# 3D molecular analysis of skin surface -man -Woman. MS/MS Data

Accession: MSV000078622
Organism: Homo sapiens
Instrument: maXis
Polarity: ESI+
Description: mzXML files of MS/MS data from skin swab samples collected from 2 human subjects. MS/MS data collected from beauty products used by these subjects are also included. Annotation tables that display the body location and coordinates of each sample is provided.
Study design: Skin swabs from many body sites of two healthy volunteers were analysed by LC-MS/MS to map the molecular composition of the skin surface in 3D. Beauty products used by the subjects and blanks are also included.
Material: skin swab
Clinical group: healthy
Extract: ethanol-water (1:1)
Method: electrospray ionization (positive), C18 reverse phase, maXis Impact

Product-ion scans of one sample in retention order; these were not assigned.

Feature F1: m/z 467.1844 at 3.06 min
m/z (Th)	RelativeIntensity
110.9762	0.158
126.0602	0.144
184.1169	0.223
196.0633	0.167
223.1025	0.219
238.9461	0.167
242.0667	0.163
266.1082	0.195
267.1222	0.191
281.1295	0.209
298.0766	0.153
309.2335	0.140
342.1280	0.153
349.0172	0.153
359.1024	0.153
371.0508	0.205
443.2276	0.121
454.9529	0.191
455.6706	0.246
464.1903	0.260
465.1256	0.153
467.1863	1.000

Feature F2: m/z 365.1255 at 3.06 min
m/z (Th)	RelativeIntensity
90.8722	0.312
135.0439	0.609
136.0519	0.500
139.8576	0.391
185.9009	0.672
196.0744	0.844
209.1041	0.781
216.0686	0.516
221.0737	0.703
221.1122	0.469
240.2061	0.734
250.0495	0.531
271.0891	0.562
286.9088	0.703
308.3801	1.000
317.0736	0.453
319.8297	0.828
342.6620	0.297
346.2525	0.562
347.1679	0.594
362.7665	0.703
363.1077	0.594

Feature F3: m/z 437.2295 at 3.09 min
m/z (Th)	RelativeIntensity
134.1135	0.271
145.1031	0.236
181.1261	0.216
195.9742	0.201
224.0966	0.241
243.0866	0.206
262.8069	0.191
265.1481	0.211
281.1095	0.236
285.0543	0.231
307.1163	0.211
313.7369	0.206
328.9997	0.211
362.1187	0.292
364.1706	0.191
375.2339	0.276
400.1073	0.196
418.2191	0.241
419.1394	0.216
421.0894	0.226
422.7166	0.206
437.2348	1.000

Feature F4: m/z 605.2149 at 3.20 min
m/z (Th)	RelativeIntensity
162.0668	0.118
168.1792	0.143
174.0946	0.118
214.0867	0.104
231.0684	0.113
245.1422	0.129
257.1301	0.137
287.0944	0.121
300.1007	0.104
309.1774	0.121
339.2224	0.121
348.0995	0.124
365.1422	0.132
404.6908	0.121
423.1955	0.121
452.2148	0.113
467.6662	0.115
483.7097	0.104
561.1053	0.129
603.2089	0.247
603.2151	0.225
605.2172	1.000

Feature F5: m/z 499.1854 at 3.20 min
m/z (Th)	RelativeIntensity
154.0527	0.724
155.0623	0.759
181.0521	0.879
223.1234	0.603
252.1407	1.000
258.1364	0.655
267.1561	0.914
292.9412	0.655
301.0738	0.690
307.0570	0.603
309.0984	0.845
319.1433	0.603
383.4325	0.655
411.6512	0.724
412.1683	0.948
424.2771	0.690
477.0399	0.603
484.8792	0.776
490.3069	0.655
496.1815	0.690
496.2524	0.603
497.2746	0.603

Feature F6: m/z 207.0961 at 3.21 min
m/z (Th)	RelativeIntensity
119.0846	0.896
141.0891	1.000
148.0792	0.834
149.0836	0.896
158.1207	0.542
162.0668	0.834
163.1531	0.750
187.9500	0.250
189.0951	0.687
205.0344	0.708
205.0886	0.834

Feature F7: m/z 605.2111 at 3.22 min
m/z (Th)	RelativeIntensity
132.0995	0.088
139.0373	0.091
161.1153	0.087
185.0497	0.082
205.0627	0.083
207.0712	0.072
217.1053	0.078
225.9668	0.096
284.0669	0.096
302.1172	0.072
307.1439	0.070
325.0331	0.070
361.1215	0.075
365.1296	0.135
437.3845	0.070
444.1202	0.072
485.5801	0.072
528.1485	0.077
576.2307	0.077
603.2023	0.268
603.2769	0.107
605.2181	1.000

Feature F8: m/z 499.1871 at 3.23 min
m/z (Th)	RelativeIntensity
97.0881	0.908
102.0589	0.585
123.0415	0.815
161.0572	0.677
165.0984	0.662
178.0824	0.692
181.0493	0.893
181.1205	0.708
199.0565	0.615
267.1578	0.969
275.0918	0.662
281.1426	0.800
336.1388	0.800
339.1194	0.585
371.0697	0.708
371.1349	1.000
384.1066	0.708
385.1878	0.923
416.0966	0.754
421.7591	0.615
460.1252	0.692
497.1922	0.615

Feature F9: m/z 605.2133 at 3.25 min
m/z (Th)	RelativeIntensity
152.9896	0.215
173.0874	0.193
264.1279	0.189
268.1639	0.171
277.1124	0.180
282.0309	0.175
299.0977	0.254
301.0146	0.211
307.1508	0.180
315.0705	0.246
367.0586	0.184
367.1539	0.184
389.1078	0.184
413.1219	0.193
423.1621	0.180
429.1485	0.167
483.2888	0.184
514.2084	0.202
602.3105	0.281
602.7977	0.171
603.2014	0.996
605.2134	1.000

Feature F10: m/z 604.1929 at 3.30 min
m/z (Th)	RelativeIntensity
130.9764	0.395
177.0612	0.429
267.1870	0.412
291.1187	0.420
307.1522	0.403
313.0881	0.336
323.1152	0.395
339.1119	0.361
345.1420	0.370
365.1363	0.496
366.1554	0.807
368.2302	0.370
394.1138	0.395
480.1654	0.378
490.1166	0.361
546.3563	0.353
549.6271	0.403
569.3378	0.462
584.5351	0.471
585.3582	0.437
601.3618	0.395
604.1974	1.000

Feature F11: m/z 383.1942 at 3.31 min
m/z (Th)	RelativeIntensity
117.9490	0.891
167.8538	0.828
185.0252	0.766
203.1348	0.750
213.1119	0.719
223.1320	0.688
234.8684	0.735
262.0005	0.875
289.1412	0.656
290.0591	0.688
293.0463	0.719
295.1933	0.672
323.1983	0.735
331.2011	0.766
341.1270	0.797
349.1581	0.719
359.1964	0.797
365.0898	0.688
365.1751	0.859
367.1425	0.703
372.1515	0.766
381.1834	1.000

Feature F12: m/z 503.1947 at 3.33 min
m/z (Th)	RelativeIntensity
133.1103	0.644
175.1491	0.517
181.0455	0.483
191.1724	0.540
209.1562	1.000
219.1100	0.529
221.0470	0.552
233.0875	0.471
265.1423	0.782
270.1689	0.552
283.1017	0.483
293.0942	0.540
309.0654	0.494
325.0941	0.632
326.2075	0.506
396.1317	0.529
410.0653	0.529
424.1660	0.529
431.1920	0.529
475.1112	0.586
500.6065	0.575
501.2212	0.483

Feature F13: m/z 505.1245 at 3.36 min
m/z (Th)	RelativeIntensity
133.1081	0.361
137.0940	0.313
138.1000	0.389
188.0674	0.320
189.0868	0.320
201.0611	0.313
202.1293	0.458
209.1517	1.000
233.0239	0.361
242.1349	0.326
266.1051	0.306
283.1890	0.361
307.1581	0.465
432.0898	0.431
437.2768	0.347
449.1219	0.445
484.1037	0.368
492.2567	0.375
495.0471	0.306
496.2302	0.326
502.6084	0.320
503.2021	0.333

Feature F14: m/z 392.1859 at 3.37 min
m/z (Th)	RelativeIntensity
107.0508	0.131
160.0655	0.118
172.0601	0.150
173.0751	0.162
181.0832	0.134
189.0649	0.131
207.1012	0.146
209.0178	0.122
222.1167	0.131
240.2833	0.153
255.9856	0.140
260.1525	1.000
261.1529	0.122
270.0482	0.193
272.0240	0.143
305.1035	0.187
345.1277	0.128
351.0318	0.122
357.1778	0.137
375.1105	0.137
390.1927	0.125
392.1917	0.536

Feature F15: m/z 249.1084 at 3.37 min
m/z (Th)	RelativeIntensity
122.1359	0.326
127.0544	0.380
131.0791	0.391
144.0621	0.522
159.0865	0.435
163.0819	0.446
169.0837	0.337
179.0640	0.478
187.0806	0.609
189.0923	0.413
201.0752	0.359
202.1123	0.663
203.0273	0.293
213.1297	0.380
226.1243	0.609
233.0847	0.348
233.1121	0.315
234.0916	0.446
238.9800	0.315
241.0707	0.380
247.0952	0.359
249.1116	1.000

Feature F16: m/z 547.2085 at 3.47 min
m/z (Th)	RelativeIntensity
153.0193	0.223
173.1373	0.253
227.0890	0.236
251.0924	0.167
273.1577	0.176
285.1248	0.296
287.1179	0.163
305.1278	0.167
307.1544	0.236
321.1802	0.180
359.1214	0.172
418.0887	0.202
423.1667	0.180
426.1526	0.185
431.1635	0.223
460.1982	0.167
463.7960	0.240
518.0026	0.210
526.9969	0.172
544.7174	0.163
545.2847	0.163
547.2125	1.000

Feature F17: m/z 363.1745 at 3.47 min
m/z (Th)	RelativeIntensity
80.9567	0.363
122.0347	0.371
127.0095	0.371
129.0656	0.387
133.0622	0.661
137.0615	1.000
141.0536	0.419
189.0923	0.387
193.1357	0.452
203.0783	0.355
232.0830	0.355
253.8438	0.427
267.1320	0.339
275.0689	0.460
295.1322	0.395
296.1365	0.436
317.1412	0.444
319.1574	0.347
328.0977	0.419
342.0618	0.363
343.1228	0.419
357.2831	0.363

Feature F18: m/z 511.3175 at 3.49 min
m/z (Th)	RelativeIntensity
138.9810	0.056
161.0547	0.063
164.1970	0.065
181.0463	0.074
191.0651	0.056
200.0462	0.061
231.2316	0.056
251.0954	0.137
267.1563	1.000
267.2164	0.058
268.1594	0.175
291.1144	0.068
307.1858	0.059
343.0966	0.063
348.1252	0.085
352.1063	0.066
361.1948	0.061
424.1947	0.079
426.2961	0.061
445.6694	0.081
453.2096	0.056
454.1974	0.066

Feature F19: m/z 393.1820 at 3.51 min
m/z (Th)	RelativeIntensity
109.0846	0.143
148.0499	0.169
149.0153	0.132
167.0656	0.173
171.0302	0.158
181.0937	0.117
183.0326	0.143
201.1257	0.143
204.0663	0.158
241.0611	0.173
241.0827	0.158
249.1469	0.135
277.9911	0.165
331.2595	0.143
332.1077	0.135
345.2345	0.154
348.4111	0.139
370.1577	0.150
377.2409	0.154
381.2487	0.143
391.1686	0.124
393.1879	1.000

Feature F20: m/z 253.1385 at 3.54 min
m/z (Th)	RelativeIntensity
97.0588	0.201
105.0748	0.187
131.0813	0.210
149.1345	0.159
158.1106	0.201
163.0793	0.173
174.1050	0.042
195.2086	0.131
197.1097	0.168
208.1008	0.164
209.1111	0.107
211.0455	0.065
215.7673	0.201
224.8390	0.229
231.0562	0.061
233.0785	0.145
235.1249	0.238
237.1678	0.192
251.0892	0.159
251.1268	0.164
251.1649	0.248
253.1398	1.000

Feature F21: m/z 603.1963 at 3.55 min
m/z (Th)	RelativeIntensity
181.1876	0.965
183.0679	0.776
232.8781	0.741
233.0482	0.827
257.0854	1.000
263.1522	0.827
269.0743	0.896
271.1777	0.776
289.1483	0.896
307.1516	0.896
352.0617	0.741
393.2218	0.724
395.2016	0.741
415.1571	0.724
426.2307	0.810
436.1495	0.827
444.1626	0.759
485.6945	0.759
506.5068	0.948
520.1747	0.724
564.4149	0.724
600.6844	0.759

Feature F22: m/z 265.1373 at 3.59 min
m/z (Th)	RelativeIntensity
105.0320	0.338
107.0796	0.240
115.0533	0.214
120.9531	0.240
121.0626	0.286
149.0908	0.221
159.0806	0.279
163.1123	0.227
165.0934	0.344
175.0754	0.240
203.0736	0.364
205.0860	0.312
209.0436	0.279
209.1187	0.305
214.0866	0.214
215.0195	0.214
217.0803	0.253
227.0649	0.234
245.0703	0.240
247.1592	0.279
249.1470	1.000
263.1263	0.435

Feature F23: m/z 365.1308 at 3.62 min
m/z (Th)	RelativeIntensity
129.9898	0.075
135.0347	0.108
158.0906	0.095
167.0710	0.075
182.0594	0.093
189.0375	0.073
195.0975	0.070
207.2175	0.072
233.0725	0.079
250.2857	0.081
253.1339	0.072
263.0715	0.089
273.1247	0.081
273.9608	0.083
307.2139	0.066
324.1154	0.093
330.0763	0.083
347.1902	0.133
349.1957	0.075
363.1704	0.207
363.2253	0.072
365.1339	1.000

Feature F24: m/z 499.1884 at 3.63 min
m/z (Th)	RelativeIntensity
107.0507	0.304
177.0587	0.227
179.0905	0.261
183.1027	0.217
205.0085	0.208
233.1057	0.242
265.1479	0.198
297.0807	0.198
297.1321	0.261
308.1562	0.203
315.1660	0.213
318.0381	0.232
341.1405	0.444
357.1398	0.198
370.1347	0.246
372.0710	0.198
404.1539	0.324
462.2238	0.217
496.6775	0.237
497.1645	0.430
497.2655	0.242
499.1913	1.000

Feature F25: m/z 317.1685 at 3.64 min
m/z (Th)	RelativeIntensity
105.0334	0.329
107.0478	0.804
108.0507	0.240
133.0672	1.000
137.1358	0.253
147.0828	0.279
149.0577	0.310
167.0349	0.253
187.1164	0.285
192.1064	0.215
205.1596	0.209
227.0618	0.222
229.1148	0.260
233.0753	0.272
237.0882	0.285
243.1360	0.316
263.1714	0.266
267.1903	0.253
275.0719	0.279
279.1372	0.304
279.2003	0.260
281.0625	0.380

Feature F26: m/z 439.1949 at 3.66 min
m/z (Th)	RelativeIntensity
105.0340	0.539
148.1201	0.577
185.0983	0.615
235.0881	0.513
275.0853	0.615
281.0991	0.513
311.1366	0.603
319.6728	0.718
323.1196	0.590
346.0818	0.628
352.1920	0.692
369.2009	0.603
370.1806	0.615
373.2620	0.718
385.3362	0.692
393.2292	0.513
395.0983	0.539
403.2181	0.539
408.1047	0.513
416.7220	0.551
417.0958	0.539
437.2531	1.000

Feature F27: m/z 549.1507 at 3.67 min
m/z (Th)	RelativeIntensity
181.0402	0.379
192.2307	0.476
205.0799	0.323
243.0151	0.306
244.1458	0.371
267.1481	0.298
305.1351	0.427
307.1525	0.298
325.1552	0.298
331.1872	0.419
338.1123	0.323
362.6564	0.379
379.0873	0.347
441.1180	0.314
457.1672	0.363
461.9844	0.387
470.9772	0.331
484.9445	0.339
524.1312	0.403
526.5034	0.323
547.2224	0.306
549.1575	1.000

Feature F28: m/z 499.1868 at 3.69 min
m/z (Th)	RelativeIntensity
137.0637	0.561
139.0421	1.000
153.0562	0.622
166.0923	0.549
185.0912	0.805
200.2237	0.549
215.1100	0.597
223.0579	0.695
253.0832	0.646
275.0919	0.536
283.1588	0.671
284.1611	0.622
291.0059	0.536
383.1362	0.610
385.2194	0.549
440.1615	0.707
443.6718	0.561
455.2416	0.585
472.2395	0.658
496.2699	0.695
497.1834	0.927
497.2479	0.634

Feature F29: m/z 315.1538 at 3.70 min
m/z (Th)	RelativeIntensity
103.9415	0.180
105.0320	0.284
105.0708	0.164
107.0493	1.000
108.0519	0.356
109.1034	0.208
117.0645	0.224
130.0783	0.212
133.0672	0.276
147.0902	0.240
149.0627	0.380
165.0704	0.168
185.0985	0.184
189.0786	0.220
201.1570	0.168
206.0788	0.184
211.0253	0.208
211.0745	0.364
237.0884	0.188
267.0962	0.184
276.0931	0.160
295.1239	0.292

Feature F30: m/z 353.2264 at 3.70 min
m/z (Th)	RelativeIntensity
155.1167	0.351
159.1183	0.336
173.1373	0.299
183.0894	0.269
193.0014	0.336
209.0811	0.336
251.1618	0.328
265.0573	0.411
283.1554	0.284
284.1544	0.291
293.1864	0.567
295.2108	0.276
309.2055	0.411
319.2036	0.284
319.6803	0.351
331.1113	0.284
333.1789	0.291
335.2167	0.291
337.2163	0.284
342.0949	0.418
351.1845	0.769
351.2128	1.000

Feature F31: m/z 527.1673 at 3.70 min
m/z (Th)	RelativeIntensity
125.0588	0.165
127.0386	0.226
137.0267	0.195
153.0555	0.199
154.0576	0.161
170.0556	0.203
180.8529	0.207
181.0498	1.000
185.0808	0.345
200.0660	0.192
205.1769	0.199
229.1632	0.180
246.1028	0.203
294.1277	0.169
325.0943	0.299
327.1682	0.180
344.1141	0.264
357.1288	0.161
358.0924	0.172
383.1206	0.180
407.1206	0.207
472.1184	0.169

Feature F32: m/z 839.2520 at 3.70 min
m/z (Th)	RelativeIntensity
152.0385	0.328
181.0484	1.000
199.0633	0.432
211.0747	0.392
221.0796	0.440
296.0697	0.352
313.0990	0.728
343.0894	0.424
345.1424	0.376
412.4995	0.392
449.2314	0.352
497.1615	0.376
499.1924	0.664
509.1216	0.376
554.7162	0.432
614.1491	0.400
655.1946	0.416
665.1666	0.328
721.6373	0.488
793.7704	0.344
827.3540	0.376
837.7428	0.400

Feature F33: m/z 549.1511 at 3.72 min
m/z (Th)	RelativeIntensity
85.9268	0.282
123.0592	0.268
148.1203	0.268
163.1098	0.282
231.1440	0.282
233.0923	0.255
234.0824	0.497
237.9841	0.289
247.0811	0.309
287.0841	0.342
311.1896	0.289
317.0559	0.389
337.1037	1.000
337.1562	0.309
338.1059	0.470
339.1672	0.302
371.8640	0.336
390.9478	0.403
401.8488	0.262
458.7220	0.268
466.2510	0.262
513.1534	0.349

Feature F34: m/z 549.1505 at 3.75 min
m/z (Th)	RelativeIntensity
120.0813	0.151
146.0708	0.144
147.9459	0.151
149.0567	0.159
181.0504	0.144
229.0788	0.148
233.0777	0.515
234.0914	0.242
240.7678	0.224
266.9172	0.193
273.1180	0.167
295.2038	0.163
327.8453	0.159
335.1799	0.178
337.1060	0.508
337.1760	0.163
338.0948	0.148
338.1562	0.167
339.1744	0.174
374.1433	0.205
547.1293	0.148
549.1546	1.000

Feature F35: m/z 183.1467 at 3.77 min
m/z (Th)	RelativeIntensity
85.0949	0.088
97.9668	0.200
100.9940	0.171
110.9824	0.117
125.0610	0.195
129.9897	0.166
141.9597	0.263
146.9405	0.210
155.9805	0.219
156.1388	1.000
165.1343	0.263
167.1070	0.200
181.0241	0.185
181.0830	0.239
183.1462	0.400

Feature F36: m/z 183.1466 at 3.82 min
m/z (Th)	RelativeIntensity
78.9475	0.088
82.9458	0.115
98.9127	0.130
112.0164	0.068
113.0552	0.126
120.0290	0.090
120.9523	0.126
123.1144	0.097
130.9560	0.101
137.1359	0.090
141.9570	0.137
146.1093	0.095
156.1369	1.000
157.1428	0.192
158.1406	0.046
159.9710	0.106
161.9552	0.057
165.0934	0.070
181.0536	0.088
181.0871	0.104
183.1477	0.322

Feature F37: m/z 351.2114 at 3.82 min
m/z (Th)	RelativeIntensity
116.1575	0.140
133.0621	0.129
159.0806	0.112
193.1452	0.157
211.0686	0.119
222.0721	0.175
233.1059	0.154
235.0966	0.140
241.0736	0.119
257.0980	0.122
270.7746	0.210
275.9740	0.119
280.0259	0.178
291.1315	0.143
295.0432	0.122
303.0827	0.171
320.1074	0.178
327.1537	0.119
340.8553	0.143
349.1568	0.395
349.2011	0.276
351.2121	1.000

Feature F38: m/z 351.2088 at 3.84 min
m/z (Th)	RelativeIntensity
82.9405	0.416
116.0740	0.433
147.1144	0.372
157.1237	0.601
158.1608	0.433
163.0693	0.540
165.0885	0.389
179.1041	0.354
181.0752	0.557
187.1106	0.389
197.0429	0.372
237.1116	0.380
280.0961	0.345
293.1319	0.345
300.1490	0.345
333.1466	0.380
333.2125	0.752
334.6558	0.354
338.1017	0.407
338.1859	0.478
349.1555	0.716
349.1967	1.000

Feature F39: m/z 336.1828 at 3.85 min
m/z (Th)	RelativeIntensity
138.0629	0.595
142.1147	0.595
158.0657	0.405
161.1030	0.595
163.0032	0.443
189.9312	0.481
190.0598	0.481
199.1129	0.519
212.0734	0.430
214.0955	0.456
223.1354	0.468
266.0533	0.823
273.1085	0.721
277.1195	0.544
278.1575	0.633
319.1114	0.430
319.1576	1.000
321.1733	0.443
321.2233	0.734
331.7130	0.418
334.1717	0.658
336.1839	0.557

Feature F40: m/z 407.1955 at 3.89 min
m/z (Th)	RelativeIntensity
110.1203	0.868
123.0460	1.000
137.0627	0.906
150.0938	0.793
163.0768	0.868
164.0772	0.661
183.0625	0.868
194.1090	0.981
235.1006	0.774
249.1471	0.736
277.0696	0.661
277.1193	0.736
281.0995	0.849
285.0831	0.736
319.0898	0.717
322.0762	0.963
369.1440	0.830
371.2387	0.736
373.2393	0.868
389.2044	0.755
405.1791	1.000
405.2314	0.661

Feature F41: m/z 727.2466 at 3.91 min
m/z (Th)	RelativeIntensity
158.0080	0.287
168.9620	0.293
181.0509	0.373
236.0994	0.273
287.1852	0.340
305.1798	0.293
323.1485	0.273
335.1106	0.273
352.1250	0.300
383.0620	0.380
399.0924	0.293
405.2525	0.300
409.1495	0.360
456.2697	0.293
469.2726	0.440
511.2433	0.327
551.0609	0.313
642.0457	0.293
705.4060	0.280
725.2253	0.360
725.2483	0.360
727.2574	1.000

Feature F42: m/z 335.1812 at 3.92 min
m/z (Th)	RelativeIntensity
147.9773	0.227
161.0977	0.227
168.0706	0.227
173.0482	0.208
218.2594	0.174
227.0679	0.203
238.1990	0.174
247.0622	0.237
259.0548	0.246
261.1862	0.232
263.1069	0.271
269.7046	0.193
271.0989	0.217
272.1256	0.188
276.0169	0.208
281.1460	0.193
300.2314	0.237
315.1337	0.213
317.1419	0.237
319.1999	0.213
333.1703	0.333
335.1826	1.000

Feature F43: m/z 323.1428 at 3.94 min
m/z (Th)	RelativeIntensity
127.0005	0.309
137.1010	0.249
137.1569	0.382
155.0845	0.285
161.0599	0.255
163.0743	0.279
167.9882	0.279
197.1238	0.339
203.1407	0.242
217.8687	0.249
234.0946	0.364
240.1013	0.249
265.1027	0.242
265.1338	0.309
267.1092	0.260
267.1320	0.249
269.1037	0.285
283.0751	0.345
287.1584	0.242
291.1724	0.285
307.1825	0.364
323.1466	1.000

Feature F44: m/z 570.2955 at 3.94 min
m/z (Th)	RelativeIntensity
124.9959	0.331
154.0625	0.295
184.0723	1.000
185.0850	0.302
197.1266	0.367
207.1688	0.295
211.0745	0.410
226.1422	0.295
239.0662	0.309
256.0684	0.324
278.7020	0.302
308.2229	0.367
331.1041	0.309
345.0981	0.317
349.1437	0.309
371.1467	0.345
416.1498	0.317
451.1191	0.396
488.8975	0.482
507.1431	0.345
567.2537	0.353
568.2562	0.302

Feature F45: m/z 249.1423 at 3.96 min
m/z (Th)	RelativeIntensity
105.8946	0.141
127.8475	0.088
131.0085	0.180
156.1074	0.131
173.0405	0.095
205.1228	0.102
213.1588	0.148
215.0313	0.124
217.0792	0.131
219.1309	0.138
229.0819	0.131
242.1163	0.163
247.1000	0.131
247.1251	0.148
249.1462	1.000

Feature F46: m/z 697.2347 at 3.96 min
m/z (Th)	RelativeIntensity
82.0835	0.264
130.0648	0.182
176.0434	0.140
199.0567	0.147
227.1310	0.140
237.1099	0.151
289.1484	0.167
310.0217	0.171
343.0988	0.159
389.8940	0.174
485.1816	0.198
522.1741	0.159
524.2455	0.163
531.0072	0.171
589.2372	0.159
593.2201	0.163
610.1311	0.147
618.0324	0.209
694.4227	0.171
695.2581	0.147
695.4039	0.229
697.2412	1.000

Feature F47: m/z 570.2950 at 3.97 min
m/z (Th)	RelativeIntensity
121.0868	0.344
124.9943	0.336
161.0928	0.368
184.0751	0.656
184.1197	0.288
185.0715	0.352
223.1115	0.304
225.1108	0.288
241.1078	0.304
248.1022	0.352
265.1417	0.304
275.7990	0.352
305.1383	0.416
347.0939	0.320
365.1398	0.328
368.0322	0.328
378.1466	0.352
410.1947	0.352
567.3743	0.344
568.3056	0.408
568.3702	0.304
570.2922	1.000

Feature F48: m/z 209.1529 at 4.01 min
m/z (Th)	RelativeIntensity
95.0496	0.426
99.0433	0.595
123.0459	0.479
137.0892	0.128
145.0982	0.447
148.1469	0.064
149.0504	0.500
151.1734	0.170
177.0587	0.319
181.0830	0.638
191.1064	1.000
191.1532	0.319
196.1273	0.330
200.7985	0.117
200.8803	0.532
207.0576	0.638
207.1114	0.436
209.1499	0.383

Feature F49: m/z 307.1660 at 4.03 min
m/z (Th)	RelativeIntensity
94.1282	0.253
99.0453	0.284
107.0510	0.284
133.0460	0.253
133.0650	0.340
134.1687	0.253
135.0531	0.481
137.0053	0.296
139.0349	0.265
147.0766	0.259
173.0995	0.271
187.1145	0.500
189.1250	0.290
195.0028	0.259
210.1558	0.253
213.1272	0.284
214.9114	0.253
225.1464	0.265
237.0772	0.296
305.1341	0.358
305.1851	0.624
307.1625	1.000

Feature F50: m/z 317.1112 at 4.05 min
m/z (Th)	RelativeIntensity
105.0341	0.290
105.0627	0.397
107.0533	0.382
149.0631	0.366
150.0569	0.366
151.9993	0.282
172.2037	0.359
193.0927	0.336
194.0453	0.374
203.0386	0.313
211.0695	0.313
213.0977	0.275
222.0870	0.359
245.0580	0.244
247.0436	0.305
249.0844	0.237
269.1854	0.313
294.1210	0.489
298.1695	0.282
301.2050	0.221
315.1875	0.244
317.1122	1.000

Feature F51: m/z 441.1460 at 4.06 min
m/z (Th)	RelativeIntensity
97.1255	0.274
128.0074	0.414
166.0949	0.268
179.9387	0.248
187.0888	0.401
193.9871	0.280
269.1821	0.268
275.0491	0.287
275.1119	0.261
289.0739	0.312
293.2001	0.287
357.0913	0.306
375.1414	0.261
385.2039	0.261
402.3000	0.357
407.1971	0.280
413.1507	0.306
416.1580	0.268
439.1737	0.350
439.2302	0.395
439.2651	0.280
441.1523	1.000

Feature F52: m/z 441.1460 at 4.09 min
m/z (Th)	RelativeIntensity
141.1597	0.757
208.0575	0.527
213.1089	0.594
220.2249	0.527
230.1099	0.716
245.1180	0.554
256.1285	0.784
261.1828	0.594
268.0888	0.540
291.1176	0.527
317.1582	0.594
327.9170	0.689
341.1453	0.540
341.9324	0.594
351.1692	0.581
355.2201	0.757
358.9473	0.622
376.2363	0.648
393.1264	0.554
407.2325	0.594
421.2766	0.581
439.2341	1.000

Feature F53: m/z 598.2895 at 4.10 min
m/z (Th)	RelativeIntensity
141.1550	0.290
147.0465	0.355
183.0999	0.277
184.0769	0.723
185.0685	0.284
209.0865	0.323
240.1255	0.297
344.2292	0.310
353.1936	0.264
362.1635	0.258
365.1429	0.355
381.1746	0.258
382.1584	0.316
407.3811	0.271
421.0723	0.264
432.0186	0.271
442.1591	0.277
491.1569	0.264
553.1013	0.355
595.3131	0.258
595.7084	0.264
598.2972	1.000

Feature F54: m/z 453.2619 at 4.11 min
m/z (Th)	RelativeIntensity
105.0665	0.193
109.1115	0.174
124.0502	0.215
135.1178	0.174
151.0729	0.177
155.0471	0.166
164.1126	0.155
209.1211	0.177
243.1545	0.185
245.1511	0.189
249.1499	0.193
251.1582	0.185
295.1522	0.294
335.9160	0.162
363.6687	0.166
371.1444	0.174
423.1496	0.204
426.7931	0.166
433.2059	0.166
447.9155	0.204
450.2544	0.162
451.2603	1.000

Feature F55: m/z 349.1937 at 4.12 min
m/z (Th)	RelativeIntensity
107.0508	0.371
127.0722	0.290
135.0832	0.395
153.0882	0.411
155.0597	0.411
163.0691	0.306
175.8030	0.274
213.1528	0.355
233.1210	0.306
241.0087	0.331
247.0904	0.250
284.7854	0.242
296.9471	0.427
306.1786	0.363
312.1980	0.194
317.1125	0.226
331.1402	0.395
332.1152	0.403
332.1732	0.282
333.2079	0.242
347.1806	0.282
349.1951	1.000

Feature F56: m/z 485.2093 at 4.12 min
m/z (Th)	RelativeIntensity
131.0517	0.238
149.8134	0.322
169.0655	0.292
215.1071	0.262
249.1879	0.280
267.1278	0.238
292.0934	0.286
321.1944	0.303
333.0371	0.256
354.1485	0.262
358.1412	0.250
368.1312	0.232
374.1934	0.298
390.2396	0.280
426.1689	0.256
442.1554	0.292
449.2903	0.232
459.1397	0.262
464.2760	0.303
467.2656	0.250
483.2197	0.322
485.2086	1.000

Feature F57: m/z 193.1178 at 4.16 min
m/z (Th)	RelativeIntensity
98.9561	0.115
118.0398	0.167
119.0453	0.219
122.0280	0.115
126.9959	0.148
135.0506	0.104
148.1056	0.085
150.9507	0.104
151.1072	0.148
152.9502	0.093
157.9603	0.163
159.8068	0.226
161.0521	0.178
162.0590	0.144
168.9826	0.026
172.0676	0.152
173.0507	0.178
181.0615	0.185
191.0760	0.144
191.0997	0.167
191.1888	0.170
193.1191	1.000

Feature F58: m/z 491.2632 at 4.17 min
m/z (Th)	RelativeIntensity
95.0883	0.220
137.1358	0.245
155.0695	0.220
188.0983	0.255
201.1088	0.265
207.8567	0.250
263.1303	0.230
279.1437	0.220
305.0092	0.250
328.0901	0.225
353.9160	0.325
362.1181	0.225
365.1469	0.315
368.2072	0.265
395.1695	0.220
431.2704	0.220
438.2548	0.225
473.1968	0.395
475.2759	0.215
489.2313	0.290
489.2764	0.495
491.2699	1.000

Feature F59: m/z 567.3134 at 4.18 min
m/z (Th)	RelativeIntensity
137.0635	0.362
185.0848	0.378
237.1555	0.409
275.0685	0.402
281.0925	0.362
289.1040	0.370
297.1698	0.362
300.1243	0.441
308.1526	0.378
309.1642	0.378
325.1262	0.362
325.1621	0.370
334.8299	0.402
335.0958	0.425
382.2480	0.425
472.1655	0.441
504.1885	0.472
533.1940	0.441
554.1345	0.394
565.2264	0.480
565.2911	1.000
565.3560	0.370

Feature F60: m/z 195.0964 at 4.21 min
m/z (Th)	RelativeIntensity
121.1392	0.329
135.0562	0.266
174.0919	0.361
174.9701	0.190
178.7977	0.070
179.0959	0.095
188.0836	0.165
193.0816	0.215
193.1207	0.563
195.0992	1.000
